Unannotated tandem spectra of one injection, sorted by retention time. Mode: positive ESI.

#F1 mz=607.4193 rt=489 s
**s, over 40%** 177.055
**m, 10 to 40%** 145.029, 178.058
**w, up to 10%** 117.034, 149.057, 177.087, 546.381, 605.280

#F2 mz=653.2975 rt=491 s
**s, over 40%** 565.288, 566.289, 567.289
**m, 10 to 40%** 479.249, 507.283, 551.269, 561.264, 568.309, 593.278, 653.302

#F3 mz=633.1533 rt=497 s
**s, over 40%** 293.173, 633.150
**m, 10 to 40%** 205.128, 248.125, 266.139, 287.986, 294.182, 326.149, 477.322, 630.398

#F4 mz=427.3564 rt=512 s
**s, over 40%** 121.102, 147.122, 427.362
**m, 10 to 40%** 119.090, 135.081, 149.100, 201.128, 296.222, 345.722, 415.144

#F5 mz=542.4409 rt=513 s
**s, over 40%** 140.071, 158.083, 176.091, 524.432, 542.441
**m, 10 to 40%** 95.051, 112.077, 141.054, 159.083
**w, up to 10%** 128.076

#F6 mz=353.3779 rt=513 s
**s, over 40%** 199.965, 270.281, 271.285, 272.165
**m, 10 to 40%** 165.976, 166.987, 200.968, 203.143, 204.103, 273.168

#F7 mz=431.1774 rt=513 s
**s, over 40%** 431.178
**m, 10 to 40%** 159.118, 379.332, 416.152
**w, up to 10%** 117.071, 151.078, 165.161, 214.983, 233.234, 429.381

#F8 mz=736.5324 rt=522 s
**s, over 40%** 736.539
**w, up to 10%** 109.102, 117.071, 316.283, 360.147, 482.322, 549.143, 623.351, 733.493, 734.494

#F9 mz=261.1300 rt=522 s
**s, over 40%** 97.064, 135.075, 176.139
**m, 10 to 40%** 203.126

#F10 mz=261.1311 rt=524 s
**s, over 40%** 261.131
**m, 10 to 40%** 242.113
**w, up to 10%** 164.208, 184.091, 204.147, 218.165, 241.192, 244.041

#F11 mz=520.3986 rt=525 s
**s, over 40%** 250.143
**m, 10 to 40%** 149.095, 191.107, 209.116, 251.148, 278.136, 279.143, 296.147, 408.273, 520.401

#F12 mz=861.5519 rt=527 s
**s, over 40%** 415.174, 471.235, 527.301
**m, 10 to 40%** 416.179, 472.240, 528.302, 563.230, 581.233, 619.292, 675.352

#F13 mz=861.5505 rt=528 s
**s, over 40%** 415.173, 471.240, 527.300
**m, 10 to 40%** 219.098, 472.236, 528.303, 563.221, 581.235, 619.289, 861.563

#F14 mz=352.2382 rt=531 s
**s, over 40%** 282.162, 352.233
**m, 10 to 40%** 177.057, 212.082, 213.084, 226.145, 253.117, 270.268, 283.171, 295.166

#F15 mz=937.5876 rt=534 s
**s, over 40%** 937.593
**w, up to 10%** 121.106, 163.061, 314.273, 336.265, 415.148, 471.182, 659.371, 681.347, 682.356

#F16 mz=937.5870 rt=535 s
**s, over 40%** 937.595
**m, 10 to 40%** 681.347
**w, up to 10%** 279.225, 297.132, 419.221, 574.098, 591.202, 817.596, 920.588, 934.645

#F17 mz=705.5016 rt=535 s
**s, over 40%** 453.223, 579.363, 705.508
**m, 10 to 40%** 186.119, 246.154, 261.190, 327.080, 328.082, 563.503, 580.368

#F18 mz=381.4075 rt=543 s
**s, over 40%** 298.309
**m, 10 to 40%** 299.314
**w, up to 10%** 97.099, 165.978, 166.985, 199.963, 201.165, 202.164, 214.080, 298.252

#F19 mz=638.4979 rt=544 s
**s, over 40%** 638.499
**m, 10 to 40%** 636.472
**w, up to 10%** 133.099, 230.198, 251.121, 263.148, 312.241, 381.244, 549.368, 627.347

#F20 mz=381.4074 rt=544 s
**s, over 40%** 298.312
**m, 10 to 40%** 199.965, 299.314
**w, up to 10%** 102.080, 165.980, 181.002, 186.150, 213.984, 256.258, 311.280

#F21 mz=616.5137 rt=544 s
**s, over 40%** 95.084, 136.072, 154.087, 168.102, 186.112, 204.117, 383.324, 596.493, 598.512, 616.511

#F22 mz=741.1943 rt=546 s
**s, over 40%** 239.092, 276.269, 281.051, 299.060
**m, 10 to 40%** 149.046, 167.057, 221.086, 300.065, 341.023, 359.029

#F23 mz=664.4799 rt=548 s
**s, over 40%** 552.350, 664.479
**m, 10 to 40%** 135.116, 262.145, 278.137, 344.263, 380.206, 440.225, 496.294
**w, up to 10%** 552.297

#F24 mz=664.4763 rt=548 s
**s, over 40%** 552.352, 664.475
**m, 10 to 40%** 216.135, 278.138, 373.250, 380.209, 440.228, 492.332, 548.400, 553.357

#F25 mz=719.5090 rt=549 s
**s, over 40%** 579.358, 719.505
**m, 10 to 40%** 267.086, 327.082, 453.216, 454.223, 467.226, 539.526, 593.386, 594.388

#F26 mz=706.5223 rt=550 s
**s, over 40%** 706.523
**m, 10 to 40%** 306.133, 370.147, 374.273, 418.255, 436.269, 482.274, 579.363, 594.393, 595.397

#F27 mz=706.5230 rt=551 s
**s, over 40%** 706.527
**m, 10 to 40%** 107.086, 306.135, 352.141, 438.283, 453.208, 483.278, 579.360, 594.404, 595.402

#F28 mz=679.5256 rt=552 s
**s, over 40%** 279.132, 335.204, 353.214, 391.263, 465.329, 521.398
**m, 10 to 40%** 336.198, 392.264, 409.272, 677.438

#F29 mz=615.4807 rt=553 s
**s, over 40%** 177.089
**m, 10 to 40%** 193.120, 309.205, 337.241, 469.350
**w, up to 10%** 169.053, 178.089, 194.119, 195.064, 241.076

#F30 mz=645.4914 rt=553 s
**s, over 40%** 177.089
**m, 10 to 40%** 179.100, 193.116, 265.174, 286.148, 309.205, 364.350, 378.233, 406.216, 469.352

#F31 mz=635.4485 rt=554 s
**s, over 40%** 635.451
**m, 10 to 40%** 521.304, 523.321, 633.438
**w, up to 10%** 107.053, 142.064, 501.262, 502.263, 524.315, 633.379

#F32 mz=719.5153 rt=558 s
**s, over 40%** 593.373, 719.521
**m, 10 to 40%** 195.003, 327.081, 453.211, 579.354, 580.365, 594.375, 717.479
**w, up to 10%** 467.240

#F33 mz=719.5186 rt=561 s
**s, over 40%** 308.149, 327.083, 453.224, 454.218, 579.364, 580.359, 593.380, 719.512
**m, 10 to 40%** 271.199, 455.228

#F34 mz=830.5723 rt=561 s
**s, over 40%** 830.569
**m, 10 to 40%** 334.163, 770.562
**w, up to 10%** 298.142, 306.186, 551.206, 650.545, 718.442, 771.551, 828.554

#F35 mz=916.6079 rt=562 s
**s, over 40%** 916.614
**m, 10 to 40%** 252.145, 257.097, 323.040, 397.211, 498.230, 913.663
**w, up to 10%** 453.867, 464.202, 609.288

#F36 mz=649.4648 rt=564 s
**s, over 40%** 213.076, 649.464
**m, 10 to 40%** 230.120, 364.362, 477.317, 535.321, 537.340, 589.444, 647.448
**w, up to 10%** 365.189

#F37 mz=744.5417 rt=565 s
**s, over 40%** 744.534
**m, 10 to 40%** 138.052, 308.147, 572.402, 684.510, 741.508, 742.509
**w, up to 10%** 168.066, 195.005, 305.173

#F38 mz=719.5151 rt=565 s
**s, over 40%** 290.139, 308.147, 327.078, 453.224, 593.374, 719.521
**m, 10 to 40%** 272.129, 278.141, 454.223, 579.353

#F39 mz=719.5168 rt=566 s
**s, over 40%** 234.152, 244.136, 288.123, 290.143, 308.148, 327.075, 453.220, 579.359, 593.374, 719.516

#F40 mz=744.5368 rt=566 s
**s, over 40%** 744.538
**m, 10 to 40%** 208.205, 244.133, 264.269, 308.148, 572.384, 684.522, 741.492, 742.505
**w, up to 10%** 685.512

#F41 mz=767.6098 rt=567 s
**s, over 40%** 308.153
**m, 10 to 40%** 205.090, 240.965, 290.139, 306.132, 453.218, 514.339, 536.416, 562.337, 720.521

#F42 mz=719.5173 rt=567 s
**s, over 40%** 308.147, 327.081, 453.227, 719.509
**m, 10 to 40%** 244.131, 262.155, 290.146, 467.222, 593.364, 594.376

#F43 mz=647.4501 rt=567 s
**s, over 40%** 211.061, 647.456
**m, 10 to 40%** 363.179, 364.356, 365.358, 474.294, 535.328, 536.331, 587.421, 588.436

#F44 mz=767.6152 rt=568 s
**s, over 40%** 308.149
**m, 10 to 40%** 234.154, 248.130, 272.127, 290.141, 309.147, 453.225, 719.503, 765.468
**w, up to 10%** 422.255

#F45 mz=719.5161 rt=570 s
**s, over 40%** 308.149, 593.371, 719.516
**m, 10 to 40%** 262.143, 327.068, 345.179, 453.217, 579.354, 579.380, 580.355

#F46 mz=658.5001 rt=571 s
**s, over 40%** 546.377, 656.480, 658.501
**m, 10 to 40%** 432.231, 434.263, 435.243, 544.358, 545.370, 547.385
**w, up to 10%** 119.085

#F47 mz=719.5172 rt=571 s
**s, over 40%** 194.999, 308.150, 345.182, 593.379, 719.512
**m, 10 to 40%** 262.144, 327.081, 453.225, 454.234, 579.365

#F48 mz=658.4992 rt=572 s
**s, over 40%** 656.490, 658.505
**m, 10 to 40%** 432.241, 544.364, 546.373
**w, up to 10%** 265.253, 320.114, 434.247, 545.372, 547.377

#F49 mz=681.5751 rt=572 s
**s, over 40%** 262.106, 264.124
**m, 10 to 40%** 151.078, 164.117, 236.132, 280.116, 281.126, 292.210, 679.469, 679.569

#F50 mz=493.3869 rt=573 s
**s, over 40%** 381.266, 493.391
**m, 10 to 40%** 224.110, 226.903, 233.163, 269.144, 318.794, 382.271, 383.266
**w, up to 10%** 271.147

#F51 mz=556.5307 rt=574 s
**s, over 40%** 264.267
**m, 10 to 40%** 252.271, 256.262, 265.273, 266.267, 282.281, 300.291, 318.297, 538.509
**w, up to 10%** 283.282

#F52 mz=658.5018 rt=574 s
**s, over 40%** 658.501
**m, 10 to 40%** 546.379
**w, up to 10%** 159.115, 416.257, 434.254, 435.261, 544.352, 547.378, 548.387, 656.484

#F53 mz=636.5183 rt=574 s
**s, over 40%** 264.122
**m, 10 to 40%** 150.089, 190.122, 192.138, 218.117, 236.129, 265.128
**w, up to 10%** 310.306, 366.378, 579.362

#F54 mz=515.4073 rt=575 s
**s, over 40%** 483.381, 515.408
**m, 10 to 40%** 484.384
**w, up to 10%** 163.146, 207.118, 284.282, 322.934, 347.059, 443.399, 485.381

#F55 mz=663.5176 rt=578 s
**s, over 40%** 663.519
**m, 10 to 40%** 313.266, 351.216, 351.252, 407.274, 408.276, 604.449, 660.522, 661.454, 661.493

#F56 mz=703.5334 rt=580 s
**s, over 40%** 177.089, 193.118, 265.176, 337.238
**m, 10 to 40%** 178.095, 209.148, 266.181, 325.281, 338.239, 356.071

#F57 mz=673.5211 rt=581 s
**s, over 40%** 177.087, 337.233
**m, 10 to 40%** 178.089, 193.119, 265.177, 353.266, 497.383
**w, up to 10%** 177.123, 425.324, 426.338

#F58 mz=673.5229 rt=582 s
**s, over 40%** 177.088
**m, 10 to 40%** 193.120, 265.179, 337.234, 497.380
**w, up to 10%** 178.093, 261.217, 266.194, 353.269, 425.326

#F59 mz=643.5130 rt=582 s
**s, over 40%** 177.089, 193.120, 337.239
**m, 10 to 40%** 497.378
**w, up to 10%** 178.090, 194.120, 209.148, 338.245, 364.388, 498.385

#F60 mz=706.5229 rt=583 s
**s, over 40%** 362.200, 594.408, 706.522
**m, 10 to 40%** 205.127, 448.335, 516.440, 550.409, 551.415, 595.410, 703.532

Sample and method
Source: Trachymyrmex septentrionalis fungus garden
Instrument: maXis
Preparation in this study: Fungus garden extracted with DCM:MeOH 2:1; UPLC on Kinetex 1.7 um C18 column (50x2.1 mm) with maXis Q-TOF (Bruker) ESI MS/MS.
Extract: DCM:MeOH 2:1
Material: fungus garden
Method: C18 UHPLC, maXis Q-TOF ESI
Title: 20180213 NSF FGA metadata MassIVE
Tags: Fungus-growing Ants, Trachymyrmex septentrionalis
MassIVE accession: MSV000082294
